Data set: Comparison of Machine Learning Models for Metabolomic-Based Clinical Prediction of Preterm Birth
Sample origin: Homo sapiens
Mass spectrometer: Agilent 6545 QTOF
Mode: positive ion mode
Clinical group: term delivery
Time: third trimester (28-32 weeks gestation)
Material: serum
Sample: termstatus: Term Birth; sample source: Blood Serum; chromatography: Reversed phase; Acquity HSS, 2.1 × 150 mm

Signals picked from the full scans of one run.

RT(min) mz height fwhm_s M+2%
7.19 169.594 7.0e2 4 -
7.19 381.118 6.4e2 5 -
7.19 331.104 6.2e2 3 -
7.19 107.086 6.2e2 3 -
7.19 238.104 5.1e2 3 -
7.20 359.136 3.1e3 4 -
7.20 239.163 1.9e3 3 -
7.20 295.156 7.1e2 2 -
7.20 400.253 5.5e2 11 -
7.20 411.746 1.1e3 9 -
7.20 455.772 1.0e3 11 -
7.20 185.569 9.0e2 4 -
7.20 474.806 5.2e2 10 -
7.21 301.197 2.0e3 11 -
7.21 157.571 1.1e3 4 -
7.21 422.266 5.3e2 11 -
7.21 373.218 6.1e2 6 -
7.21 261.144 5.5e2 2 -
7.22 477.285 2.0e3 10 -
7.22 277.118 6.4e2 2 -
7.22 499.297 1.6e3 10 -
7.22 324.213 9.2e2 4 -
7.22 488.302 6.5e2 6 -
7.22 160.544 6.5e2 3 -
7.23 455.271 2.3e3 10 -
7.23 353.192 1.2e3 5 -
7.23 223.096 2.2e3 4 -
7.24 181.085 2.3e3 3 -
7.24 263.088 5.7e2 4 -
7.24 466.311 5.4e2 4 -
7.25 391.208 1.5e3 4 -
7.25 313.160 9.2e2 4 -
7.25 285.070 5.4e2 4 -
7.25 521.311 1.3e3 10 -
7.25 499.798 1.1e3 8 -
7.25 531.282 9.6e2 3 -
7.25 217.120 6.9e2 5 -
7.25 587.348 5.4e2 10 -
7.26 375.220 1.2e3 2 -
7.26 543.322 8.7e2 10 -
7.26 190.000 5.7e2 4 -
7.26 188.000 1.5e3 4 -
7.26 266.647 1.2e3 4 -
7.26 342.166 7.5e2 3 -
7.26 371.097 5.8e2 5 -
7.26 358.182 5.5e2 3 -
7.26 112.990 5.4e2 3 -
7.26 369.223 5.3e2 4 -
7.26 318.075 5.1e2 4 -
7.27 127.112 3.5e3 4 -
7.27 320.100 3.5e3 4 -
7.27 172.027 2.2e3 4 -
7.27 521.261 1.7e3 3 -
7.27 313.096 1.6e3 5 -
7.27 150.072 1.6e3 5 -
7.27 57.069 1.3e3 5 -
7.27 327.140 1.2e3 6 -
7.27 490.220 1.0e3 3 -
7.27 230.144 8.3e2 4 -
7.27 538.251 8.1e2 3 -
7.27 291.156 6.9e2 12 -
7.27 246.118 6.5e2 3 -
7.27 364.116 5.2e2 3 -
7.27 405.077 5.0e2 5 -
7.27 109.101 9.5e2 5 -
7.27 340.179 8.3e2 4 -
7.27 175.080 8.0e2 5 -
7.27 145.122 5.4e2 4 -
7.27 388.087 5.3e2 4 -
7.27 425.212 5.2e2 4 -
7.28 170.083 1.6e3 5 -
7.28 283.151 8.0e2 4 -
7.29 208.169 1.4e3 4 -
7.29 565.336 7.3e2 7 -
7.31 321.165 6.9e2 11 -
7.31 418.234 7.7e2 9 -
7.31 410.289 6.5e2 3 -
7.32 389.249 3.5e3 11 -
7.32 265.176 1.7e3 7 -
7.33 186.956 9.1e2 63 -
7.33 440.247 6.2e2 9 -
7.33 433.266 2.6e3 19 -
7.33 434.278 5.3e2 10 -
7.33 462.260 5.3e2 8 -
7.35 477.300 1.6e3 9 -
7.36 193.119 1.3e3 6 -
7.36 329.195 5.2e2 4 -
7.36 239.127 1.2e3 4 -
7.36 91.504 1.2e3 62 -
7.36 337.198 7.6e2 5 -
7.37 163.075 1.3e3 4 -
7.37 249.109 1.1e3 5 -
7.37 216.098 1.1e3 3 -
7.37 206.088 8.6e2 3 -
7.38 391.207 1.9e3 4 -
7.38 390.249 1.6e3 4 -
7.38 215.059 5.1e2 3 -
7.38 311.181 2.9e3 4 -
7.38 90.507 2.6e3 71 -
7.38 355.209 1.4e3 4 -
7.38 271.050 1.2e3 3 -
7.38 69.994 1.2e3 50 -
7.38 243.054 1.1e3 3 -
7.38 355.143 1.1e3 3 -
7.38 169.053 9.3e2 3 -
7.38 226.051 6.7e2 3 -
7.38 70.991 6.0e2 44 -
7.39 337.161 2.9e3 5 -
7.39 210.080 1.0e3 3 -
7.39 296.255 9.2e2 5 -
7.39 205.143 5.9e2 3 -
7.40 158.153 7.3e2 3 -
7.40 87.044 5.3e2 2 -
7.40 285.289 5.1e2 4 -
7.41 332.182 2.7e3 4 -
7.41 233.113 6.9e2 7 -
7.41 402.169 6.6e2 2 -
7.41 387.204 6.1e2 3 -
7.41 338.164 5.7e2 3 -
7.41 170.083 2.3e3 9 -
7.41 237.109 8.0e2 7 -
7.42 367.171 2.0e3 6 -
7.42 230.247 9.6e2 5 -
7.42 605.354 7.5e2 2 -
7.42 315.164 6.2e2 3 -
7.42 377.191 5.0e2 11 -
7.42 309.128 3.1e3 6 -
7.42 307.102 5.8e2 5 -
7.42 248.618 5.5e2 4 -
7.43 263.123 2.3e3 8 -
7.43 511.232 8.7e2 4 -
7.43 453.207 6.1e2 5 -
7.43 472.210 5.3e2 3 -
7.43 90.976 5.0e2 23 -
7.44 107.966 2.8e3 5 -
7.44 188.000 2.7e3 6 -
7.44 355.194 2.3e3 3 -
7.44 248.117 1.9e3 4 -
7.44 190.000 1.7e3 6 -
7.44 356.193 1.6e3 4 -
7.44 475.256 1.5e3 4 -
7.44 183.069 1.4e3 4 -
7.44 325.092 1.3e3 5 -
7.44 456.283 1.2e3 3 -
7.44 357.192 1.0e3 4 -
7.44 243.941 1.0e3 4 -
7.44 488.225 1.0e3 3 -
7.44 364.116 8.8e2 7 -
7.44 145.122 7.2e2 5 -
7.44 259.136 7.0e2 4 -
7.44 226.950 6.6e2 5 -
7.44 505.283 5.2e2 3 -
7.44 371.097 3.0e3 5 -
7.44 230.143 2.9e3 4 -
7.44 240.129 2.8e3 4 -
7.44 388.087 2.3e3 5 -
7.44 349.157 2.1e3 6 -
7.44 57.069 2.0e3 8 -
7.44 405.077 1.6e3 6 -
7.44 109.101 1.5e3 8 -
7.44 512.202 1.4e3 5 -
7.44 319.082 1.4e3 6 -
7.44 257.106 1.3e3 5 -
7.44 373.663 1.3e3 5 -
7.44 482.739 1.2e3 4 -
7.44 366.181 1.2e3 5 -
7.44 245.620 7.0e2 4 -
7.44 589.248 6.9e2 4 -
7.44 623.228 6.9e2 5 -
7.44 179.070 6.6e2 6 -
7.44 456.074 6.3e2 5 -
7.44 260.931 6.2e2 4 -
7.44 231.142 6.1e2 5 -
7.45 365.124 1.5e3 4 -
7.45 369.188 1.3e3 7 -
7.45 574.172 7.6e2 4 -
7.45 191.996 7.1e2 6 -
7.45 525.253 6.3e2 4 -
7.45 367.125 6.1e2 5 -
7.45 287.131 5.6e2 8 -
7.45 410.069 5.4e2 4 -
7.45 485.260 5.3e2 5 -
7.45 350.209 5.3e2 3 -
7.45 223.048 9.5e2 4 -
7.45 606.238 8.4e2 5 -
7.45 376.183 6.7e2 5 -
7.46 276.156 2.6e3 4 -
7.46 321.083 8.6e2 5 -
7.46 401.219 5.8e2 5 -
7.46 361.127 5.1e2 6 -
7.47 351.210 5.7e2 6 -
7.48 172.028 2.5e3 9 -
7.48 245.114 2.1e3 4 -
7.48 290.268 1.5e3 4 -
7.48 112.990 9.1e2 8 -
7.48 369.223 1.4e3 3 -
7.48 392.728 8.4e2 3 -
7.48 361.197 5.8e2 11 -
7.48 325.163 5.8e2 6 -
7.48 292.189 5.2e2 4 -
7.49 150.072 3.1e3 9 -
7.49 175.080 1.1e3 9 -
7.49 279.156 1.1e3 6 -
7.49 313.096 1.0e3 8 -
7.49 387.233 8.8e2 8 -
7.49 310.200 8.5e2 4 -
7.49 129.057 8.1e2 9 -
7.49 280.188 5.6e2 3 -
7.49 355.171 5.1e2 6 -
7.49 303.156 1.9e3 4 -
7.49 289.140 1.2e3 4 -
7.49 343.206 8.4e2 9 -
7.49 409.182 7.9e2 5 -
7.49 385.182 6.4e2 9 -
7.49 304.151 6.1e2 8 -
7.50 313.197 1.8e3 5 -
7.50 318.075 1.5e3 9 -
7.50 353.156 7.4e2 4 -
7.50 211.168 4.9e2 3 -
7.50 251.124 2.3e3 9 -
7.50 259.131 7.9e2 4 -
7.50 233.151 7.3e2 4 -
7.51 293.135 1.6e3 4 -
7.51 359.200 9.8e2 5 -
7.51 431.259 6.0e2 8 -
7.52 365.155 1.2e3 3 -
7.52 311.145 9.6e2 6 -
7.52 315.177 9.3e2 6 -
7.52 403.229 7.7e2 9 -
7.52 263.161 1.9e3 5 -
7.52 261.169 7.9e2 4 -
7.52 365.192 5.1e2 16 -
7.53 293.171 1.5e3 8 -
7.53 243.158 1.5e3 3 -
7.53 261.145 6.4e2 8 -
7.53 295.186 8.8e2 5 -
7.53 247.129 6.9e2 4 -
7.54 211.130 1.5e3 4 -
7.54 288.289 1.2e3 8 -
7.54 332.145 5.0e2 4 -
7.55 233.106 1.7e3 3 -
7.55 484.793 1.4e3 9 -
7.55 179.104 5.4e2 4 -
7.56 506.304 2.4e3 9 -
7.56 407.261 5.3e2 10 -
7.56 429.274 5.0e2 11 -
7.57 528.318 1.9e3 9 -
7.57 132.003 1.7e3 87 -
7.57 550.331 1.6e3 9 -
7.57 309.144 1.2e3 6 -
7.57 572.343 1.0e3 10 -
7.57 272.258 7.3e2 3 -
7.57 459.800 6.1e2 11 -
7.57 813.515 5.7e2 11 -
7.57 437.787 5.7e2 10 -
7.57 503.827 5.4e2 9 -
7.57 484.292 2.8e3 9 -
7.57 184.169 2.0e3 3 -
7.57 462.780 1.4e3 10 -
7.57 440.767 1.3e3 9 -
7.57 418.754 1.0e3 10 -
7.57 495.314 5.4e2 11 -
7.58 594.357 9.2e2 9 -
7.58 473.300 6.3e2 9 -
7.58 396.239 2.2e3 10 -
7.58 681.437 1.4e3 9 -
7.58 506.806 1.1e3 10 -
7.58 769.490 9.1e2 10 -
7.58 550.832 8.6e2 8 -
7.58 393.186 7.5e2 4 -
7.59 440.265 3.2e3 9 -
7.59 462.278 2.7e3 10 -
7.59 418.252 2.7e3 9 -
7.59 528.819 1.0e3 10 -
7.59 637.411 1.0e3 10 -
7.59 517.327 5.0e2 9 -
7.59 725.463 1.1e3 10 -
7.59 259.093 1.1e3 4 -
7.59 451.287 6.3e2 10 -
7.59 451.228 5.2e2 5 -
7.60 616.369 7.2e2 9 -
7.60 481.814 6.0e2 9 -
7.60 158.153 3.1e3 4 -
7.60 302.213 2.3e3 3 -
7.61 374.226 1.3e3 10 -
7.61 148.562 1.1e3 4 -
7.61 199.132 7.9e2 4 -
7.61 593.384 7.4e2 7 -
7.61 239.161 6.9e2 5 -
7.62 239.124 3.0e3 4 -
7.62 261.107 1.4e3 4 -
7.62 255.089 5.7e2 3 -
7.62 139.111 5.2e2 4 -
7.63 289.176 1.5e3 4 -
7.63 332.182 9.9e2 5 -
7.63 281.135 7.6e2 8 -
7.65 369.225 7.6e2 11 -
7.65 323.181 5.1e2 17 -
7.65 421.181 1.8e3 3 -
7.65 367.171 1.1e3 4 -
7.65 81.520 8.8e2 28 -
7.65 213.095 5.4e2 4 -
7.66 304.283 1.2e3 3 -
7.66 491.281 5.9e2 13 -
7.66 288.289 2.3e3 4 -
7.66 172.169 6.8e2 4 -
7.67 249.109 6.6e2 4 -
7.67 279.119 5.0e2 4 -
7.68 286.142 1.2e3 4 -
7.68 277.140 1.7e3 5 -
7.68 349.161 5.3e2 5 -
7.69 98.096 1.8e3 3 -
7.69 244.263 1.7e3 4 -
7.69 68.993 1.5e3 61 -
7.69 447.255 6.8e2 20 -
7.69 425.242 6.1e2 14 -
7.70 315.215 1.4e3 7 -
7.70 268.188 1.1e3 10 -
7.70 307.150 6.1e2 6 -
7.70 289.141 1.2e3 4 -
7.70 267.156 7.5e2 6 -
7.70 181.122 6.2e2 4 -
7.70 219.135 5.5e2 14 -
7.70 186.091 5.1e2 5 -
7.71 203.104 1.6e3 3 -
7.71 206.117 1.3e3 3 -
7.71 469.268 5.9e2 10 -
7.71 343.294 2.1e3 3 -
7.71 316.187 5.6e2 3 -
7.72 519.291 9.6e2 3 -
7.73 285.257 3.3e3 3 -
7.73 231.062 1.3e3 4 -
7.73 253.140 1.1e3 5 -
7.73 395.202 8.8e2 4 -
7.73 263.124 5.9e2 10 -
7.73 288.645 5.1e2 7 -
7.73 229.263 2.6e3 5 -
7.73 397.181 6.7e2 6 -
7.74 228.195 3.1e3 8 -
7.74 279.156 1.7e3 6 -
7.74 423.197 1.4e3 6 -
7.74 297.130 1.0e3 4 -
7.74 163.038 4.9e2 2 -
7.74 333.164 8.4e2 5 -
7.75 259.093 2.8e3 4 -
7.75 184.591 1.3e3 4 -
7.75 237.145 9.8e2 10 -
7.75 208.133 2.8e3 4 -
7.75 289.200 2.2e3 4 -
7.75 164.077 5.7e2 4 -
7.76 271.189 2.4e3 3 -
7.76 282.203 5.3e2 3 -
7.77 180.102 6.5e2 5 -
7.78 329.195 5.6e2 3 -
7.78 441.208 8.0e2 4 -
7.79 302.267 1.2e3 4 -
7.79 89.507 2.1e3 90 -
7.79 84.960 1.6e3 131 -
7.80 363.213 1.4e3 4 -
7.80 255.167 1.2e3 4 -
7.81 122.964 5.2e2 81 -
7.82 172.169 7.7e2 4 -
7.82 242.283 1.6e3 4 -
7.82 313.161 1.1e3 4 -
7.83 281.172 1.1e3 21 -
7.83 394.218 7.4e2 8 -
7.83 235.130 6.4e2 14 -
7.84 405.186 1.8e3 4 -
7.84 361.196 4.9e2 14 -
7.85 244.263 3.2e3 4 -
7.85 127.073 8.8e2 11 -
7.85 180.136 2.2e3 4 -
7.85 250.114 1.3e3 5 -
7.85 351.214 6.8e2 4 -
7.85 119.067 5.3e2 5 -
7.86 391.207 1.3e3 5 -
7.86 443.262 7.8e2 3 -
7.86 461.271 6.2e2 4 -
7.86 293.135 5.4e2 8 -
7.86 580.365 5.3e2 12 -
7.86 253.176 3.1e3 4 -
7.86 251.124 1.3e3 5 -
7.86 484.258 1.2e3 11 -
7.87 247.166 6.7e2 4 -
7.87 393.187 6.1e2 7 -
7.87 667.417 5.0e2 14 -
7.87 411.197 1.2e3 4 -
7.87 200.164 1.1e3 4 -
7.87 536.341 6.0e2 11 -
7.88 601.866 6.8e2 10 -
7.88 209.114 6.3e2 10 -
7.88 377.191 5.1e2 9 -
7.89 286.273 1.1e3 9 -
7.89 337.161 8.1e2 4 -
7.90 579.361 2.0e3 10 -
7.90 623.388 1.1e3 12 -
7.90 262.177 6.3e2 4 -
7.90 223.063 1.2e3 4 -
7.91 491.311 3.2e3 11 -
7.91 535.336 2.8e3 11 -
